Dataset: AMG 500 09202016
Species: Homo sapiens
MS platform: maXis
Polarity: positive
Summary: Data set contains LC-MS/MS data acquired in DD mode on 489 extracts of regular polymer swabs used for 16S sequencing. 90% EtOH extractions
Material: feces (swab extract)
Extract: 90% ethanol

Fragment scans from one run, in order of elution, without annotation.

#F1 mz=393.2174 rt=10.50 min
{"masses": [113.9745,144.9906,165.0056,167.0333,307.1353,325.1490,327.1635,328.1274,328.1874,329.1736,347.1862,348.1922,359.0194,365.2034], "heights": [128,231,113,120,136,178,350,122,113,486,1000,166,113,285]}

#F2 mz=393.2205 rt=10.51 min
{"masses": [138.9818,142.9808,222.0342,282.3305,325.1490,327.1632,328.1671,329.1740,335.8438,336.1806,347.1867,348.1890,365.2000,370.2039], "heights": [109,120,102,98,148,323,129,131,120,126,1000,244,375,100]}

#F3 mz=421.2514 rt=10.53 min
{"masses": [150.9959,165.0022,172.9896,269.0849,299.1371,335.1649,337.1756,353.1774,354.1741,355.1911,356.1937,357.2144,375.2153,393.2290], "heights": [133,140,142,120,153,287,162,398,189,956,349,487,1000,269]}

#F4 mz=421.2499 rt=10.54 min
{"masses": [165.0343,255.0707,271.0977,336.1713,339.2000,351.1613,353.1832,355.1943,356.1967,357.2067,373.1987,375.2195,376.2271,393.2282], "heights": [168,127,133,139,121,160,406,955,218,525,166,1000,331,172]}

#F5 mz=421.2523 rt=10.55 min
{"masses": [165.0004,334.1630,335.1645,337.1903,353.1845,354.1836,355.2001,356.1994,357.2082,373.2348,375.2180,375.7966,376.2248,393.2353], "heights": [109,143,162,218,129,230,498,269,542,124,1000,109,211,184]}

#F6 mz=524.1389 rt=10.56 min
{"masses": [226.8913,281.8213,331.1414,333.1540,334.1386,335.1633,336.1741,351.1593,355.2009,356.2013,499.1130,501.1257,502.1407,503.1311], "heights": [201,165,147,222,244,391,425,158,167,156,735,1000,253,149]}

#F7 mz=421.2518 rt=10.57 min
{"masses": [155.0170,243.0768,269.0854,331.1502,333.1559,334.1615,353.1930,355.1951,356.1958,357.2090,373.2234,375.2180,376.2231,393.2266], "heights": [111,97,120,96,99,150,116,639,163,860,96,1000,277,277]}

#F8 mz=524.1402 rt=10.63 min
{"masses": [226.8946,298.8359,333.1475,334.1722,335.1684,336.8062,337.1852,351.1637,353.1737,355.1906,499.1280,501.1266,502.1207,516.4916], "heights": [353,147,264,163,334,169,322,218,408,399,368,1000,417,153]}

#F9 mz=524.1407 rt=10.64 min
{"masses": [151.0189,164.9999,167.0182,179.9884,238.0647,333.1466,335.1665,355.1944,499.1086,499.1369,500.1111,500.1447,501.1239,502.1236], "heights": [166,210,130,150,132,148,308,394,391,453,153,241,1000,166]}

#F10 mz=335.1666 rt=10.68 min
{"masses": [164.9988,179.0117,181.0278,204.0561,207.0420,207.0820,226.8875,227.1987,253.8797,282.8797,283.0936,286.8806,333.1488,335.1706], "heights": [122,145,98,92,91,97,132,100,107,127,100,111,186,1000]}

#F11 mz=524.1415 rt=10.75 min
{"masses": [153.0006,188.8751,333.1589,335.1685,337.1908,352.1741,353.1898,355.1929,411.7505,466.9819,499.1079,500.0878,501.1217,502.1263], "heights": [131,157,157,220,208,123,213,271,119,140,245,177,1000,298]}

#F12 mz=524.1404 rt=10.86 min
{"masses": [167.0156,179.8770,207.0314,241.0600,301.0531,302.9632,353.1812,354.1786,355.1985,368.7208,443.7718,499.1076,501.1290,502.1434], "heights": [159,125,110,213,120,115,354,183,267,120,147,347,1000,225]}

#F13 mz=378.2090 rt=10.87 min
{"masses": [159.9782,165.0001,165.0380,333.1546,335.1667,336.1663,337.1805,351.1730,353.1804,354.1814,355.1921,356.1984], "heights": [42,49,50,73,442,100,128,62,159,53,1000,244]}

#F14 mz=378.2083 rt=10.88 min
{"masses": [141.0002,335.1668,336.1645,337.1823,338.1847,353.1835,354.1800,355.1923,356.1961,357.1965], "heights": [41,479,123,183,50,170,45,1000,167,40]}

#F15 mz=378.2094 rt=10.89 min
{"masses": [335.1669,336.1684,337.1811,338.1819,353.1794,354.1842,355.1925,356.1956,357.1962], "heights": [392,101,253,52,160,48,1000,408,91]}

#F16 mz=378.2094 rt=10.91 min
{"masses": [140.9989,333.1535,335.1671,336.1700,337.1795,338.1780,353.1786,354.1845,355.1926,356.1959,373.2306], "heights": [44,43,476,94,198,61,180,63,1000,252,40]}

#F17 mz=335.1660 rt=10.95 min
{"masses": [110.9728,131.0013,132.9567,134.9886,146.9871,164.9963,165.0381,183.0009,205.0640,227.0406,255.9013,318.7889,333.1594,335.1659], "heights": [91,91,93,250,134,132,100,91,164,108,91,113,285,1000]}

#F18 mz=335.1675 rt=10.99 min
{"masses": [138.9862,179.0485,181.0306,203.0242,203.0510,205.0658,207.0825,283.8898,286.8832,289.8767,309.1435,331.8378,333.1507,335.1672], "heights": [71,103,73,65,77,105,112,64,114,99,62,69,284,1000]}

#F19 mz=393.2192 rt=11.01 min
{"masses": [149.0232,165.0353,269.0779,297.1174,307.1406,325.1430,327.1679,329.1688,333.1439,345.1964,347.1874,348.1853,365.1952,367.1951], "heights": [305,149,165,157,181,313,359,176,146,154,1000,178,875,192]}

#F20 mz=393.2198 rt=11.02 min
{"masses": [149.0219,165.0346,166.9801,263.0948,285.1191,307.1335,309.1595,325.1442,327.1628,329.1743,347.1888,348.1905,365.2052,370.2081], "heights": [114,78,89,125,110,79,74,92,304,207,1000,253,161,82]}

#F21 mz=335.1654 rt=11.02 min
{"masses": [90.9473,115.9570,127.9911,164.9950,179.0504,205.0661,206.0630,207.0850,213.8925,227.2008,271.0809,331.1316,333.1577,335.1646], "heights": [155,128,118,159,130,217,126,254,130,133,123,118,367,1000]}

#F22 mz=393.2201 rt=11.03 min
{"masses": [149.0250,155.0132,201.0410,223.0453,307.1331,327.1637,329.1774,330.1790,336.1688,347.1886,348.1888,365.2041,366.2013,370.1991], "heights": [255,108,100,124,171,212,343,108,143,1000,169,384,102,135]}

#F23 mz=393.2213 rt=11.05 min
{"masses": [131.0021,150.9680,155.0174,183.0144,229.0634,265.0868,307.1319,309.1409,323.1294,325.1472,327.1804,329.1783,347.1881,365.2025], "heights": [157,165,247,152,152,157,389,224,191,178,165,180,1000,232]}

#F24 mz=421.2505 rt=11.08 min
{"masses": [183.0368,189.0055,271.1011,333.1450,335.1668,337.1835,344.8368,353.1785,355.1917,356.1938,357.2058,358.2183,373.2189,375.2204], "heights": [136,122,245,136,298,275,134,136,882,157,321,143,272,1000]}

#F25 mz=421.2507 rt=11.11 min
{"masses": [151.0272,162.9673,243.0700,328.1442,335.1644,337.1831,355.1904,357.2054,358.2122,373.2079,375.2169,376.2220,393.2248,394.2385], "heights": [135,146,241,160,228,236,1000,163,309,146,485,192,393,219]}

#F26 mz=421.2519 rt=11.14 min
{"masses": [155.0154,196.9896,241.0510,311.1357,349.2318,353.1920,355.1946,357.2028,358.2279,375.2155,376.2206,391.2452,393.2327,394.2440], "heights": [251,281,272,247,234,349,715,481,230,1000,268,353,298,243]}

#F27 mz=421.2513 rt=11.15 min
{"masses": [116.9813,165.0441,276.9943,311.1361,337.1809,353.1859,355.1965,356.1989,357.2025,358.2135,375.2286,376.2209,393.2301,397.0381], "heights": [181,162,184,170,225,292,753,225,827,325,1000,188,583,196]}

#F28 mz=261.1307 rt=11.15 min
{"masses": [84.0854,119.9573,130.9993,131.9761,139.0479,147.0724,151.9885,182.9735,203.0717,226.8961,231.1174,236.9139,238.0449,261.1322], "heights": [209,142,154,138,182,190,138,166,146,130,123,194,174,1000]}

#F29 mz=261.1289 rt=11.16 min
{"masses": [134.0560,143.0418,152.9820,160.9126,166.9873,168.9254,187.9526,199.1139,214.8805,214.9396,222.1653,232.0798,237.9279,261.1309], "heights": [95,81,86,78,66,75,92,69,118,133,95,78,101,1000]}

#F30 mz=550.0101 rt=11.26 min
{"masses": [90.9490,95.0088,115.9567,133.9698,151.9785,168.0194,175.0976,175.9886,197.9991,245.9354,257.1009,261.1173,486.3491,526.9946], "heights": [209,278,257,1000,617,230,213,291,213,430,217,222,270,422]}

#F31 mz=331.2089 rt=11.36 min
{"masses": [80.0563,97.1015,113.9719,115.0782,124.0837,140.0523,143.0950,154.0651,207.1170,208.8806,226.8990,266.2558,286.0841,331.2069], "heights": [93,83,87,85,97,115,126,91,117,79,128,103,99,1000]}

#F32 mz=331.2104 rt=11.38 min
{"masses": [98.1027,107.0588,146.0158,203.0477,204.9446,224.0148,241.0979,252.0733,268.8975,288.9950,311.2165,326.9468,329.1937,331.2126], "heights": [95,92,92,95,153,121,129,100,100,100,95,103,409,1000]}

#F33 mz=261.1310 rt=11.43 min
{"masses": [84.0798,105.0802,111.0910,112.0475,136.9329,151.9733,155.0700,195.1604,198.1850,201.0826,225.8939,259.2464,261.1341], "heights": [58,134,56,116,85,80,98,71,51,51,53,73,1000]}

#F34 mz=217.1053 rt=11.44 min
{"masses": [92.8975,95.0870,134.9273,189.0495,217.1035], "heights": [81,178,74,145,1000]}

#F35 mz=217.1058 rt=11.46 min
{"masses": [113.1326,120.0800,130.0640,133.9252,151.9391,157.9820,173.0887,174.1862,217.1032], "heights": [71,83,88,146,141,59,127,129,1000]}

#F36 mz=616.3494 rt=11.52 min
{"masses": [142.0266,188.1177,225.0173,243.0264,257.2449,268.0560,286.0670,287.0748,317.1808,335.1721,336.1745,355.1960,598.3404,613.3476], "heights": [119,48,44,122,46,130,1000,138,47,52,47,50,56,77]}

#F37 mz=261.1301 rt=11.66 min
{"masses": [79.0547,149.1060,209.8802,226.8901,261.1308], "heights": [132,85,101,42,1000]}

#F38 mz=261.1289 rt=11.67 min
{"masses": [88.0743,140.0473,188.0776,200.0829,212.0706,226.8981,227.8926,231.9003,249.9076,261.1320], "heights": [202,151,156,147,142,183,69,110,179,1000]}

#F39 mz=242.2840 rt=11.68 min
{"masses": [79.0567,95.0818,96.0807,112.1098,125.0896,226.8918,231.9018,242.2813], "heights": [123,101,51,80,75,48,96,1000]}

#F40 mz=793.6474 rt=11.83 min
{"masses": [134.0992,185.0802,246.1320,250.2084,261.0756,308.2964,311.2950,312.2956,418.2277,429.3189,538.5178,613.3038,755.4833,793.6533], "heights": [18,18,16,17,17,19,74,45,21,18,53,19,16,1000]}

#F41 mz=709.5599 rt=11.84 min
{"masses": [87.0421,124.9984,184.0725,185.0795,255.2252,311.2966,538.5198,539.5229,565.5320,694.5836,706.5922,707.4461,707.5815,709.5597], "heights": [14,32,273,46,15,25,36,17,18,18,35,25,26,1000]}

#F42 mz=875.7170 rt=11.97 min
{"masses": [283.2628,284.2664,311.2952,312.2956], "heights": [893,220,1000,167]}

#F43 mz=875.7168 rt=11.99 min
{"masses": [283.2634,284.2678,311.2935,312.2974], "heights": [1000,258,974,208]}

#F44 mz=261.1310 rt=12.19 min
{"masses": [95.0619,172.0929,183.1675,188.1246,201.1382,203.8799,208.8818,218.8605,220.8718,231.8985,249.9109,251.7313,259.1098,261.1296], "heights": [72,63,35,84,53,45,115,68,59,45,110,106,43,1000]}

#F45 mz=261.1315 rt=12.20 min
{"masses": [86.0943,143.1707,213.9092,226.8736,237.0208,259.1172,261.1297], "heights": [112,50,130,142,80,118,1000]}

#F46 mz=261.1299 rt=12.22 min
{"masses": [84.0821,177.1017,188.1006,208.8894,226.8848,231.8983,236.8655,238.1503,238.8757,241.8781,244.0166,249.8939,259.1145,261.1312], "heights": [95,75,70,57,89,55,45,73,50,77,73,118,80,1000]}

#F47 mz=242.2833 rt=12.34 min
{"masses": [84.8984,97.0996,119.0519,178.9762,194.9644,210.9012,231.9002,233.9084,236.8767,242.2859], "heights": [64,76,64,52,93,40,150,57,121,1000]}

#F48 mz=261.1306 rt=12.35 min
{"masses": [91.0386,148.0719,228.8916,233.9449,258.9279,261.1339], "heights": [123,94,69,64,74,1000]}

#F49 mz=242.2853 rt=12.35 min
{"masses": [109.1000,113.0604,123.1148,128.9483,142.1324,155.9846,181.1608,210.8980,213.8861,218.8850,226.8977,239.9026,242.2852], "heights": [71,139,121,54,80,78,106,43,48,74,80,33,1000]}

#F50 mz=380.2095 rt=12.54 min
{"masses": [116.9705,131.0000,140.9838,149.0120,171.0295,174.9917,185.0085,203.0214,335.1620,337.1746,339.1859,340.1876,355.1944,357.1946], "heights": [309,313,409,291,291,365,287,365,387,326,478,300,409,1000]}

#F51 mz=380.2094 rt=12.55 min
{"masses": [140.9821,142.9829,144.9945,174.9849,176.9953,189.0071,192.9974,198.9969,337.1689,339.1676,341.1879,355.1917,356.1983,357.1943], "heights": [378,247,194,378,204,468,254,221,565,311,385,599,247,1000]}

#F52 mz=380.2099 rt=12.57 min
{"masses": [150.9771,174.9925,176.9901,189.0047,191.0025,203.0164,269.0992,283.1172,298.8483,337.1746,339.1844,355.1881,356.2045,357.1926], "heights": [170,181,236,448,162,168,173,192,179,313,409,481,363,1000]}

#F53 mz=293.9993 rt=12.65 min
{"masses": [102.0886,115.9621,133.9738,135.9695,193.1351,227.9595,229.9486,247.1068,247.9657,248.0125,249.9628,268.9809,270.9789,289.1306], "heights": [126,1000,329,122,146,107,165,119,812,115,129,153,231,115]}

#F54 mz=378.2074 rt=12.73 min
{"masses": [155.0166,165.0103,200.0340,214.9996,330.8456,333.1827,335.1638,337.1842,338.2188,352.8517,353.1777,355.1916,356.1950,378.2121], "heights": [194,127,117,115,120,107,289,242,120,120,132,1000,427,142]}

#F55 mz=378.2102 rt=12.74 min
{"masses": [81.0702,134.9696,164.9974,184.9899,188.0156,196.0520,331.1550,335.1653,336.1682,351.1823,353.1916,354.1971,355.1925,357.2039], "heights": [107,131,157,109,107,116,116,354,184,133,259,165,1000,109]}

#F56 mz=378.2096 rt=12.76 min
{"masses": [140.9936,156.1026,168.9926,169.0393,313.2073,333.1721,335.1684,337.1867,338.1855,351.1584,352.8995,353.1794,355.1943,356.1923], "heights": [141,138,161,136,143,226,646,264,156,136,153,352,1000,256]}

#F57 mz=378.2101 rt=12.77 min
{"masses": [126.9654,138.9823,164.9999,187.0049,189.0410,332.8167,335.1654,336.1683,337.1860,338.1887,353.1920,354.1832,355.1921,356.2005], "heights": [114,121,136,134,132,118,384,154,141,130,159,214,1000,255]}

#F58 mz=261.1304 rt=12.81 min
{"masses": [123.1131,140.8686,172.9518,193.0100,196.0102,212.9314,214.1243,225.0440,229.1510,234.0715,236.9114,241.1267,259.1207,261.1298], "heights": [75,75,88,108,115,85,93,95,125,75,75,93,88,1000]}

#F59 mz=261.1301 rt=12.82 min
{"masses": [147.1174,148.9908,154.9990,182.9256,184.9991,218.8658,224.1226,226.8853,231.9027,237.0037,261.1315], "heights": [110,94,110,94,119,113,34,78,66,81,1000]}

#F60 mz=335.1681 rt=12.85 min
{"masses": [81.0709,108.9758,156.9965,185.0447,207.0807,215.8999,219.0069,223.0780,255.0817,257.0772,270.0912,299.9225,333.1490,335.1700], "heights": [207,222,182,197,222,227,187,177,202,212,207,256,227,1000]}

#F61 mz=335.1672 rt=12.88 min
{"masses": [151.0169,162.0052,163.0144,179.8781,187.0090,224.1310,227.1946,241.0589,256.0888,275.9117,285.2855,331.3604,333.1451,335.1688], "heights": [184,193,231,198,321,184,325,193,250,198,198,198,646,1000]}

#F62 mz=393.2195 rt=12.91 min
{"masses": [177.0278,179.0150,215.0336,233.0970,237.0564,271.1127,281.0816,295.1297,312.1567,319.1474,329.1778,347.1882,348.1893,365.2046], "heights": [169,153,207,199,157,153,192,157,157,176,245,1000,165,398]}

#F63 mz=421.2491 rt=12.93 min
{"masses": [148.9761,227.2004,331.2114,334.1507,353.1660,355.1994,357.2036,373.2113,375.2160,376.2247,377.2247,393.2406,395.7914,398.2307], "heights": [175,202,202,205,171,559,1000,179,479,449,312,327,240,236]}

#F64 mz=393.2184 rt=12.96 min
{"masses": [140.9992,152.0210,172.9854,179.0469,240.0912,270.1017,325.1504,327.1645,329.1750,346.8956,347.1931,348.1849,349.1976,365.1991], "heights": [346,153,137,190,143,143,165,439,526,162,1000,181,146,290]}

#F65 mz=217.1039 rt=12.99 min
{"masses": [102.1090,118.9698,130.9669,131.9699,133.9290,154.9892,168.0278,170.9442,170.9989,178.9203,181.9333,183.9794,192.9477,217.1037], "heights": [116,156,90,110,98,90,104,95,92,90,101,92,92,1000]}

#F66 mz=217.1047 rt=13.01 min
{"masses": [85.1023,101.0583,126.9693,131.9584,132.9928,151.9339,172.9880,175.9760,187.9267,192.9978,193.9673,198.9410,208.8848,217.1019], "heights": [95,90,90,46,118,72,80,85,69,75,108,77,80,1000]}

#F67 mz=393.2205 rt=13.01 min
{"masses": [149.0216,151.9923,228.8902,299.1314,305.1140,313.9932,327.1631,329.1830,330.1803,347.0778,347.1884,354.1862,365.1978,371.1904], "heights": [323,119,119,151,112,119,291,253,158,119,1000,114,109,233]}
